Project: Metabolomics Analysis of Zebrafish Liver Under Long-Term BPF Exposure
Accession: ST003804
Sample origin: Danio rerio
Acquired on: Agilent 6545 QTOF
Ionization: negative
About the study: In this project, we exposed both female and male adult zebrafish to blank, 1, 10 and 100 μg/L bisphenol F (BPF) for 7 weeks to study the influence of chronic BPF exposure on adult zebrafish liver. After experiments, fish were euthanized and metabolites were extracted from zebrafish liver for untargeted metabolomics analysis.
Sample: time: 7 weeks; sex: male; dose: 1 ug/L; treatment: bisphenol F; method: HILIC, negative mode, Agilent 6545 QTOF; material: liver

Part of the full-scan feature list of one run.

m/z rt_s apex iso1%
168.1 329 8.9e2 -
342.0 329 6.0e2 -
209.0 329 4.9e2 -
102.1 330 5.4e2 -
167.0 331 3.0e3 -
154.0 333 9.5e2 -
377.0 334 4.4e2 -
105.9 334 4.1e2 -
143.0 335 1.3e3 -
143.1 335 3.9e2 -
385.0 335 3.2e2 -
403.0 336 1.1e3 -
203.1 337 1.1e5 6
113.0 337 1.4e3 -
99.0 337 1.2e3 -
402.0 337 3.2e2 -
383.1 338 1.9e3 19
391.1 338 9.7e2 -
171.0 338 7.7e2 -
104.0 339 4.3e3 -
395.1 339 7.9e2 -
225.1 339 3.2e2 -
85.0 340 3.4e2 -
101.0 342 1.3e3 -
215.1 343 4.7e2 -
113.0 344 1.8e3 -
245.0 345 3.7e3 -
191.0 346 1.4e3 -
232.9 348 4.1e2 -
784.2 348 3.7e2 -
201.0 348 3.6e2 -
311.2 348 3.5e2 -
175.0 348 3.4e2 -
174.0 349 3.7e2 -
239.0 350 3.2e2 -
360.0 350 3.1e2 -
195.1 351 4.2e3 -
116.9 353 1.3e3 -
209.0 353 6.0e2 -
225.1 353 4.7e2 -
107.0 353 4.0e2 -
179.1 354 1.5e4 7
89.0 354 9.1e3 4
215.0 354 2.9e3 -
161.0 354 2.3e3 -
113.0 354 2.2e3 -
349.2 354 6.2e2 -
473.2 354 5.1e2 -
119.0 355 5.2e3 -
359.1 355 4.1e3 17
71.0 355 2.1e3 -
101.0 355 2.0e3 -
367.1 355 1.0e3 -
131.0 355 6.8e2 -
174.0 355 5.4e2 -
85.0 355 4.9e2 -
149.0 355 4.6e2 -
157.1 355 3.7e2 -
366.1 355 3.1e2 -
217.0 356 9.6e2 -
169.1 356 3.8e2 -
298.1 358 1.0e4 11
165.0 358 1.3e3 -
128.0 358 5.2e2 -
160.1 358 4.7e2 -
118.1 359 1.3e4 6
383.1 359 5.4e2 -
292.0 360 9.5e2 -
74.0 360 3.7e2 -
310.1 361 4.3e2 -
304.1 362 2.5e3 -
130.1 362 2.4e3 -
174.0 362 1.4e3 -
300.1 362 9.1e2 -
175.0 363 4.7e4 5
88.0 363 4.4e3 -
87.0 363 9.8e2 -
351.1 364 1.2e3 -
115.0 364 8.3e2 -
316.0 364 3.8e2 -
124.0 366 1.1e5 -
300.0 366 4.5e3 9
749.1 367 5.8e2 -
80.0 368 3.4e3 -
126.0 369 4.0e3 -
249.0 370 8.1e3 6
125.0 370 2.6e3 -
318.1 370 5.9e2 -
624.1 371 6.1e2 -
874.1 371 4.8e2 -
999.1 371 4.3e2 -
499.1 372 7.9e2 -
87.0 373 3.4e2 -
279.1 377 4.7e2 -
83.0 378 6.3e2 -
298.0 379 4.8e3 13
271.0 379 7.6e2 -
376.0 379 7.3e2 -
808.1 380 7.4e2 -
403.6 380 5.4e2 -
